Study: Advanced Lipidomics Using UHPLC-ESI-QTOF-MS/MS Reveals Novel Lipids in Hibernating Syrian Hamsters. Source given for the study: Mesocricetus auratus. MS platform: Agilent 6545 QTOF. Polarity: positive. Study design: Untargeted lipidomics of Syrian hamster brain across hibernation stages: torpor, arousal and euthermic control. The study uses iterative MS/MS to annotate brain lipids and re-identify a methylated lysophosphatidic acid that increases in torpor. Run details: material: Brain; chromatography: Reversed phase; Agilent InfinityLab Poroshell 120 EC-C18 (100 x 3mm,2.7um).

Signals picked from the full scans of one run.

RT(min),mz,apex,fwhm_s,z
2.11,384.3028,4.0e2,13,-
2.11,100.1122,3.1e2,16,-
2.11,721.5047,2.5e2,24,-
2.13,594.3405,1.3e3,8,-
2.13,580.3237,1.1e3,7,-
2.13,473.3230,9.7e2,5,-
2.13,595.3431,7.9e2,5,-
2.13,421.3291,7.6e2,5,-
2.13,106.9652,3.5e2,12,-
2.16,596.3543,1.1e3,5,-
2.16,678.4337,7.9e2,7,-
2.16,708.4136,5.1e2,9,-
2.20,449.3235,1.7e3,6,-
2.20,391.2705,1.0e3,5,-
2.20,400.3522,9.7e2,9,-
2.20,640.3468,8.4e2,8,-
2.20,457.3628,7.9e2,15,-
2.20,151.0963,4.5e2,30,-
2.22,648.3114,1.6e3,6,-
2.22,688.4152,1.2e3,8,1
2.22,724.4859,1.0e3,5,-
2.22,537.3668,9.4e2,5,-
2.22,670.2931,7.3e2,8,-
2.22,455.3454,6.3e2,21,-
2.22,714.2569,3.8e2,5,-
2.22,157.1697,3.5e2,9,-
2.24,524.2985,1.3e3,11,-
2.24,520.3366,6.1e2,11,-
2.26,538.3138,1.8e3,5,-
2.26,696.4171,4.5e2,11,-
2.26,413.3029,3.6e2,9,-
2.26,430.2933,3.4e2,13,-
2.26,162.1122,3.3e2,18,-
2.29,385.3049,1.1e3,13,-
2.29,652.3820,8.5e2,7,-
2.29,667.4014,5.9e2,7,-
2.29,254.1383,4.3e2,39,-
2.29,285.3338,3.3e2,11,-
2.31,447.3438,8.7e2,7,-
2.31,718.4286,8.0e2,5,-
2.31,489.3688,4.1e2,28,-
2.31,410.3241,3.2e2,13,-
2.33,581.3573,1.8e3,7,1
2.33,342.2980,1.8e3,7,-
2.33,611.3684,9.8e2,5,-
2.33,668.3779,9.6e2,7,-
2.33,198.1844,3.9e2,33,-
2.33,135.0441,3.6e2,12,-
2.33,238.0935,3.4e2,9,-
2.35,414.3198,1.0e3,8,-
2.35,401.2916,8.4e2,9,-
2.35,692.4475,8.3e2,11,-
2.35,374.3269,7.8e2,11,-
2.35,228.1786,6.0e2,149,-
2.38,437.3016,1.8e3,5,-
2.38,678.3970,9.5e2,7,-
2.38,100.0756,4.4e2,21,-
2.38,448.3441,4.2e2,5,-
2.38,377.3267,4.1e2,19,-
2.38,390.2954,3.9e2,8,-
2.38,286.2319,3.6e2,16,-
2.40,426.3683,1.7e3,6,1
2.40,447.2479,1.6e3,5,-
2.40,417.2852,1.4e3,5,-
2.40,567.3298,1.2e3,5,1
2.40,692.4123,8.5e2,9,-
2.40,564.3300,7.7e2,5,-
2.40,313.2731,6.9e2,6,-
2.40,439.2691,5.9e2,5,-
2.40,279.0928,5.0e2,23,-
2.40,736.4400,4.4e2,6,-
2.42,397.3083,5.6e2,43,-
2.42,140.0014,3.3e2,17,-
2.44,636.3508,1.1e3,5,-
2.44,578.3436,1.1e3,9,-
2.44,339.2896,1.1e3,6,-
2.44,698.4228,9.2e2,5,-
2.44,176.1384,5.2e2,63,-
2.44,507.3793,3.4e2,9,-
2.44,327.2011,3.3e2,23,-
2.46,411.3211,8.5e2,18,-
2.46,607.3741,8.1e2,19,-
2.46,496.4200,6.8e2,97,-
2.46,732.4416,6.1e2,5,1
2.46,622.3741,6.0e2,13,1
2.46,593.3534,5.9e2,5,-
2.46,710.4251,5.5e2,8,-
2.46,651.4016,5.2e2,18,-
2.46,652.4141,4.4e2,7,-
2.46,674.4016,4.0e2,5,-
2.46,662.4005,3.4e2,18,-
2.48,694.4287,1.3e3,8,1
2.48,680.4134,1.2e3,8,1
2.48,417.3345,5.3e2,17,-
2.48,124.1117,4.3e2,77,-
2.48,469.3923,3.9e2,14,-
2.51,650.3661,6.3e2,7,-
2.53,300.2891,1.8e3,7,-
2.53,433.3305,1.5e3,5,-
2.53,491.3830,1.4e3,5,1
2.53,298.2741,1.1e3,4,-
2.53,666.4334,9.9e2,10,-
2.53,639.3986,9.6e2,7,-
2.53,476.2731,8.5e2,5,-
2.53,396.3091,8.2e2,12,-
2.53,282.2792,6.6e2,6,-
2.53,533.3486,5.5e2,8,-
2.53,360.3625,4.3e2,9,-
2.53,658.5093,3.8e2,22,-
2.55,421.2703,1.7e3,5,-
2.55,451.2815,1.2e3,9,-
2.55,342.3366,8.7e2,8,-
2.55,477.3542,4.5e2,12,-
2.55,670.4390,4.3e2,6,-
2.55,421.3180,4.2e2,5,-
2.55,449.3291,3.9e2,9,-
2.57,656.3759,1.4e3,5,-
2.57,479.3705,7.1e2,5,-
2.57,722.4608,5.0e2,9,-
2.57,501.3852,3.5e2,33,-
2.59,652.3814,1.2e3,11,1
2.59,336.3247,9.6e2,5,-
2.59,378.3115,5.1e2,6,-
2.59,668.3770,3.9e2,8,-
2.61,544.3367,1.8e3,5,-
2.61,580.4078,1.8e3,5,-
2.61,578.3559,1.6e3,7,-
2.61,524.3603,1.5e3,6,-
2.61,608.3910,1.5e3,11,1
2.61,520.3046,1.3e3,6,-
2.61,652.4263,9.7e2,6,-
2.61,682.3570,8.1e2,10,-
2.61,684.4551,7.2e2,5,-
2.61,653.4209,5.1e2,5,-
2.61,654.3616,3.8e2,12,-
2.61,710.3925,2.9e2,7,-
2.63,646.3683,1.4e3,4,-
2.63,682.4367,1.1e3,5,-
2.63,490.3490,1.1e3,7,-
2.63,633.3877,9.4e2,5,-
2.63,178.1230,5.5e2,52,-
2.63,543.4086,3.7e2,16,-
2.65,714.4336,1.6e3,5,-
2.65,716.4465,9.3e2,6,-
2.65,467.2976,8.4e2,5,-
2.65,503.3711,5.7e2,8,-
2.65,469.3643,4.7e2,10,-
2.65,299.2693,4.3e2,7,-
2.65,106.9656,3.7e2,18,-
2.65,116.0705,2.6e2,11,-
2.67,552.3297,1.3e3,7,-
2.67,403.2328,9.1e2,80,-
2.67,681.4539,5.3e2,10,-
2.69,606.3766,1.3e3,6,-
2.69,103.1310,5.1e2,33,-
2.69,167.1545,3.7e2,10,-
2.69,860.5256,3.6e2,19,-
2.71,352.3210,1.8e3,6,-
2.71,524.2726,1.7e3,6,-
2.71,403.3195,1.4e3,5,-
2.71,678.4328,1.3e3,7,1
2.71,339.2890,1.3e3,6,-
2.71,443.3056,1.3e3,32,-
2.71,368.3518,1.1e3,5,-
2.71,302.3046,1.1e3,6,-
2.71,498.2567,1.1e3,5,-
2.71,664.4182,9.6e2,16,1
2.71,479.3832,4.7e2,6,-
2.71,507.3789,4.3e2,10,-
2.71,666.3631,3.6e2,5,-
2.71,429.3794,3.3e2,11,-
2.73,620.3918,1.5e3,9,1
2.73,428.3749,4.0e2,6,-
2.73,506.3882,3.4e2,7,-
2.75,311.2578,8.7e2,12,-
2.75,650.4052,7.7e2,11,-
2.75,494.3225,6.9e2,11,-
2.75,316.3209,5.4e2,9,-
2.75,676.4167,4.9e2,23,-
2.75,708.4799,3.7e2,7,-
2.75,930.4952,2.8e2,15,-
2.77,485.3931,4.3e2,6,-
2.77,279.0937,3.6e2,10,-
2.77,258.1814,3.2e2,10,-
2.80,626.3049,1.1e3,5,-
2.80,437.3517,6.8e2,31,-
2.80,369.3110,6.8e2,12,-
2.80,435.2656,4.7e2,49,-
2.80,444.3079,4.6e2,35,-
2.80,678.3966,4.4e2,16,-
2.80,503.4043,3.4e2,8,-
2.80,469.3924,3.2e2,13,-
2.80,471.3129,2.7e2,11,-
2.82,399.3220,1.3e3,14,-
2.82,640.3198,9.6e2,5,-
2.82,529.3842,7.1e2,6,-
2.82,511.3969,6.9e2,135,-
2.82,578.3452,6.1e2,11,-
2.82,447.3048,5.9e2,8,-
2.82,488.3585,5.8e2,5,-
